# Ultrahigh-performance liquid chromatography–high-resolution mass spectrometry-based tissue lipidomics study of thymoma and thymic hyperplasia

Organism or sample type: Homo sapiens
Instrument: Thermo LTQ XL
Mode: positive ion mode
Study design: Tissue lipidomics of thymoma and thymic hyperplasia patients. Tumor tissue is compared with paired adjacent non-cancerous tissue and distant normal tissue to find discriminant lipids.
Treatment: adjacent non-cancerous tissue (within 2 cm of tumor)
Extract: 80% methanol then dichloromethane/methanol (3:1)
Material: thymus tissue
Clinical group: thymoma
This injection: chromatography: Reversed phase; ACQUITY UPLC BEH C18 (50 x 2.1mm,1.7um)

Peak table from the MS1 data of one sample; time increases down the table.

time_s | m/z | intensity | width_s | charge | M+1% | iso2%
162 | 445.365 | 7.1e3 | 15 | 1 | 34 | -
162 | 131.117 | 3.1e3 | 49 | - | - | -
164 | 640.533 | 1.9e4 | 9 | 1 | 28 | -
164 | 240.268 | 1.9e4 | 10 | 1 | 10 | -
164 | 283.299 | 1.1e4 | 8 | 1 | 15 | -
165 | 516.423 | 1.4e4 | 14 | 1 | 32 | -
165 | 488.392 | 4.2e3 | 11 | - | - | -
168 | 168.122 | 1.1e4 | 241 | - | - | -
168 | 241.252 | 8.0e3 | 11 | - | - | -
169 | 117.138 | 4.0e4 | 153 | 1 | 4 | -
169 | 104.070 | 2.8e4 | 448 | - | - | -
169 | 184.180 | 9.7e3 | 140 | - | - | -
170 | 774.562 | 3.3e4 | 10 | 1 | 41 | 9
170 | 834.582 | 6.8e3 | 21 | 1 | 52 | -
171 | 816.573 | 4.3e4 | 22 | 1 | 42 | 7
171 | 596.507 | 1.4e4 | 10 | 1 | 32 | -
174 | 800.577 | 6.8e3 | 16 | - | - | -
176 | 772.547 | 6.9e4 | 10 | 1 | 33 | 4
176 | 475.355 | 5.6e3 | 9 | 1 | 27 | -
177 | 312.325 | 1.7e4 | 8 | 1 | 17 | -
177 | 796.545 | 4.0e3 | 11 | 1 | 46 | -
178 | 121.122 | 5.7e4 | 21 | - | - | -
178 | 649.658 | 3.1e4 | 7 | 1 | 34 | 10
178 | 355.367 | 1.0e4 | 9 | 1 | 19 | -
178 | 624.538 | 7.2e3 | 9 | 1 | 32 | -
178 | 196.799 | 5.7e3 | 11 | - | - | -
178 | 514.366 | 3.4e3 | 13 | - | - | -
179 | 145.169 | 6.3e4 | 18 | - | - | -
179 | 115.122 | 5.6e4 | 24 | - | - | -
179 | 383.399 | 5.0e4 | 10 | 1 | 16 | -
179 | 304.299 | 1.1e4 | 10 | 1 | 18 | -
179 | 552.481 | 1.1e4 | 9 | 1 | 28 | -
180 | 814.556 | 1.1e4 | 13 | 1 | 56 | -
180 | 427.355 | 3.9e3 | 11 | - | - | -
181 | 407.350 | 1.2e4 | 8 | 1 | 17 | -
181 | 446.374 | 7.2e3 | 11 | 1 | 33 | -
181 | 196.799 | 5.2e3 | 13 | - | - | -
181 | 112.094 | 3.2e3 | 23 | - | - | -
182 | 115.122 | 5.8e4 | 5 | - | - | -
182 | 798.561 | 1.1e4 | 16 | 1 | 47 | -
182 | 818.588 | 1.1e4 | 24 | 1 | 58 | -
182 | 490.423 | 3.1e3 | 14 | - | - | -
186 | 195.122 | 1.7e4 | 106 | - | - | -
186 | 874.577 | 1.1e4 | 17 | - | - | -
186 | 474.392 | 5.2e3 | 8 | 1 | 38 | -
186 | 510.485 | 4.4e3 | 22 | 1 | 32 | -
187 | 508.454 | 7.6e3 | 8 | 1 | 22 | -
189 | 774.562 | 2.8e4 | 12 | 1 | 40 | 8
189 | 102.125 | 4.6e3 | 18 | - | - | -
192 | 115.122 | 5.8e4 | 22 | - | - | -
193 | 774.524 | 3.5e3 | 24 | - | - | -
194 | 670.465 | 2.9e4 | 9 | 1 | 38 | 8
194 | 596.220 | 6.1e3 | 9 | 1 | 33 | 23
195 | 139.049 | 4.6e3 | 15 | - | - | -
196 | 126.054 | 1.1e4 | 283 | - | - | -
196 | 642.434 | 8.6e3 | 10 | 1 | 48 | -
196 | 464.429 | 5.2e3 | 9 | - | - | -
197 | 580.512 | 8.8e3 | 10 | 1 | 32 | -
197 | 468.475 | 5.8e3 | 13 | 1 | 39 | -
199 | 144.138 | 3.6e3 | 13 | - | - | -
200 | 800.577 | 7.0e3 | 14 | 1 | 45 | -
202 | 772.546 | 3.7e4 | 15 | 1 | 44 | 6
202 | 536.501 | 3.1e4 | 24 | 1 | 27 | -
202 | 698.496 | 8.0e3 | 10 | 1 | 48 | -
202 | 112.075 | 6.8e3 | 97 | - | - | -
202 | 832.530 | 6.4e3 | 15 | 1 | 48 | -
202 | 196.801 | 5.3e3 | 28 | - | - | -
203 | 111.091 | 5.1e4 | 29 | - | - | -
207 | 145.169 | 6.3e4 | 20 | - | - | -
207 | 434.374 | 3.3e4 | 10 | 1 | 19 | 3
207 | 433.366 | 7.4e3 | 8 | - | - | -
207 | 151.061 | 5.7e3 | 74 | - | - | -
208 | 141.138 | 7.3e3 | 114 | - | - | -
209 | 814.556 | 1.2e4 | 15 | 1 | 41 | -
209 | 415.355 | 1.1e4 | 9 | - | - | -
210 | 121.122 | 5.2e4 | 29 | - | - | -
210 | 798.561 | 1.1e4 | 18 | 1 | 55 | -
211 | 110.059 | 1.7e4 | 142 | - | - | -
212 | 198.686 | 3.7e3 | 25 | - | - | -
214 | 156.149 | 3.5e3 | 56 | - | - | -
214 | 846.545 | 3.2e3 | 9 | - | - | -
215 | 431.350 | 6.1e3 | 13 | 1 | 23 | -
215 | 476.408 | 5.4e3 | 8 | - | - | -
215 | 158.117 | 4.1e3 | 61 | - | - | -
216 | 109.075 | 7.8e3 | 152 | - | - | -
216 | 218.060 | 3.6e3 | 95 | - | - | -
217 | 462.393 | 6.1e4 | 9 | 1 | 20 | -
217 | 417.335 | 1.5e4 | 8 | 1 | 21 | -
218 | 196.154 | 6.7e3 | 68 | - | - | -
218 | 139.049 | 5.2e3 | 29 | - | - | -
218 | 508.433 | 5.2e3 | 14 | 1 | 31 | -
219 | 100.111 | 2.4e4 | 321 | - | - | -
220 | 640.192 | 1.7e4 | 14 | 1 | 38 | 24
220 | 536.486 | 7.8e3 | 10 | 1 | 29 | -
220 | 159.149 | 3.5e3 | 21 | - | - | -
222 | 145.169 | 6.3e4 | 16 | - | - | -
222 | 615.157 | 6.1e3 | 12 | - | - | -
222 | 498.486 | 5.5e3 | 10 | 1 | 22 | -
223 | 638.584 | 1.1e4 | 10 | 1 | 46 | -
225 | 113.107 | 6.8e4 | 12 | - | - | -
225 | 552.194 | 8.5e3 | 10 | 1 | 30 | 25
226 | 139.122 | 2.2e4 | 211 | - | - | -
226 | 664.600 | 1.3e4 | 8 | 1 | 37 | 10
227 | 556.527 | 2.1e4 | 10 | 1 | 30 | 6
227 | 134.986 | 9.3e3 | 116 | - | - | -
229 | 185.164 | 4.0e3 | 30 | - | - | -
229 | 260.221 | 3.2e3 | 17 | - | - | -
231 | 111.091 | 4.9e4 | 7 | - | - | -
234 | 121.122 | 6.5e4 | 22 | - | - | -
234 | 330.336 | 2.7e4 | 152 | 1 | 17 | -
234 | 116.106 | 1.6e4 | 284 | - | - | -
235 | 145.169 | 6.0e4 | 5 | 1 | 5 | -
235 | 624.161 | 4.5e3 | 9 | - | - | -
235 | 268.299 | 4.3e3 | 18 | - | - | -
237 | 358.367 | 2.8e4 | 173 | - | - | -
237 | 530.345 | 1.8e4 | 175 | 1 | 31 | -
237 | 815.559 | 6.0e3 | 14 | - | - | -
237 | 694.558 | 4.4e3 | 14 | 1 | 49 | -
237 | 844.603 | 4.3e3 | 13 | 1 | 62 | -
240 | 402.392 | 4.3e3 | 89 | - | - | -
240 | 832.236 | 3.4e3 | 30 | - | - | -
240 | 457.434 | 3.1e3 | 48 | - | - | -
241 | 125.107 | 2.6e4 | 292 | - | - | -
241 | 814.556 | 1.2e4 | 15 | - | - | -
241 | 374.361 | 6.4e3 | 53 | - | - | -
242 | 670.466 | 6.0e4 | 7 | 1 | 30 | 6
242 | 792.572 | 4.1e4 | 21 | 1 | 48 | 9
242 | 726.526 | 5.7e3 | 9 | 1 | 54 | -
243 | 171.149 | 4.1e4 | 165 | - | - | -
243 | 116.143 | 3.4e4 | 122 | 1 | 5 | -
243 | 430.406 | 1.3e4 | 55 | - | - | -
243 | 678.563 | 7.7e3 | 7 | 1 | 43 | -
245 | 110.059 | 1.6e4 | 135 | - | - | -
245 | 776.577 | 1.0e4 | 22 | 1 | 56 | -
245 | 779.227 | 3.9e3 | 9 | - | - | -
246 | 113.107 | 6.6e4 | 13 | - | - | -
246 | 114.091 | 1.1e4 | 219 | - | - | -
246 | 804.260 | 7.3e3 | 8 | 1 | 67 | 41
246 | 123.091 | 5.7e3 | 137 | - | - | -
246 | 178.037 | 4.8e3 | 28 | - | - | -
247 | 776.229 | 1.5e4 | 8 | 1 | 66 | 29
247 | 196.803 | 5.6e3 | 13 | - | - | -
247 | 492.459 | 5.1e3 | 9 | 1 | 44 | -
248 | 115.122 | 5.6e4 | 19 | - | - | -
248 | 798.560 | 5.2e3 | 18 | - | - | -
249 | 774.561 | 1.7e4 | 16 | 1 | 42 | -
250 | 198.687 | 3.3e3 | 32 | - | - | -
251 | 893.755 | 7.1e3 | 8 | 1 | 67 | -
251 | 469.363 | 6.7e3 | 8 | 1 | 22 | -
251 | 464.407 | 5.0e3 | 10 | - | - | -
251 | 915.738 | 4.5e3 | 9 | 1 | 71 | -
253 | 447.382 | 5.0e4 | 7 | - | - | -
253 | 111.091 | 4.9e4 | 5 | - | - | -
254 | 121.122 | 7.2e4 | 5 | - | - | -
256 | 816.571 | 3.8e3 | 12 | 1 | 46 | 45
256 | 198.682 | 3.2e3 | 34 | - | - | -
257 | 504.439 | 3.6e4 | 8 | 1 | 23 | -
257 | 453.331 | 4.6e3 | 8 | - | - | -
259 | 196.803 | 5.5e3 | 9 | - | - | -
259 | 784.580 | 4.3e3 | 15 | - | - | -
259 | 492.402 | 3.8e3 | 11 | - | - | -
259 | 890.569 | 3.1e3 | 11 | 1 | 49 | -
262 | 802.593 | 3.3e4 | 9 | 1 | 44 | -
262 | 821.597 | 3.9e3 | 17 | - | - | -
263 | 814.555 | 1.6e4 | 9 | 1 | 43 | 12
264 | 198.687 | 4.4e3 | 24 | - | - | -
265 | 512.523 | 2.9e4 | 7 | 1 | 45 | -
265 | 512.475 | 1.3e4 | 11 | - | - | -
265 | 512.543 | 8.5e3 | 6 | - | - | -
265 | 794.739 | 3.3e3 | 34 | - | - | -
266 | 528.532 | 2.7e4 | 7 | 1 | 28 | -
266 | 196.801 | 7.5e3 | 12 | - | - | -
266 | 273.493 | 5.1e3 | 27 | - | - | -
266 | 513.545 | 4.8e3 | 7 | - | - | -
266 | 513.465 | 4.7e3 | 6 | - | - | -
266 | 198.689 | 4.3e3 | 41 | - | - | -
267 | 800.577 | 5.8e4 | 10 | 1 | 45 | -
267 | 513.518 | 1.9e4 | 6 | - | - | -
267 | 513.482 | 1.0e4 | 5 | 1 | 26 | -
267 | 128.127 | 6.7e3 | 11 | - | - | -
267 | 429.228 | 3.3e3 | 22 | - | - | -
268 | 359.369 | 4.7e3 | 5 | - | - | -
269 | 115.122 | 4.7e4 | 11 | - | - | -
269 | 196.799 | 7.8e3 | 7 | - | - | -
269 | 512.577 | 5.3e3 | 10 | - | - | -
269 | 512.434 | 5.2e3 | 8 | - | - | -
269 | 554.547 | 4.7e3 | 9 | 1 | 40 | -
269 | 840.570 | 4.0e3 | 12 | - | - | -
270 | 824.575 | 8.2e3 | 11 | 1 | 70 | -
270 | 198.694 | 3.5e3 | 8 | - | - | -
271 | 842.587 | 3.0e4 | 8 | 1 | 46 | 14
271 | 776.540 | 1.5e4 | 16 | - | - | -
272 | 448.433 | 5.2e3 | 6 | - | - | -
272 | 796.546 | 3.5e3 | 11 | - | - | -
273 | 798.560 | 4.3e3 | 12 | 1 | 47 | -
273 | 906.255 | 3.2e3 | 111 | 1 | 89 | -
275 | 843.654 | 6.6e3 | 13 | 1 | 59 | -
276 | 820.604 | 3.2e3 | 10 | - | - | -
278 | 802.593 | 3.0e4 | 9 | 1 | 46 | 12
279 | 145.169 | 7.1e4 | 35 | - | - | -
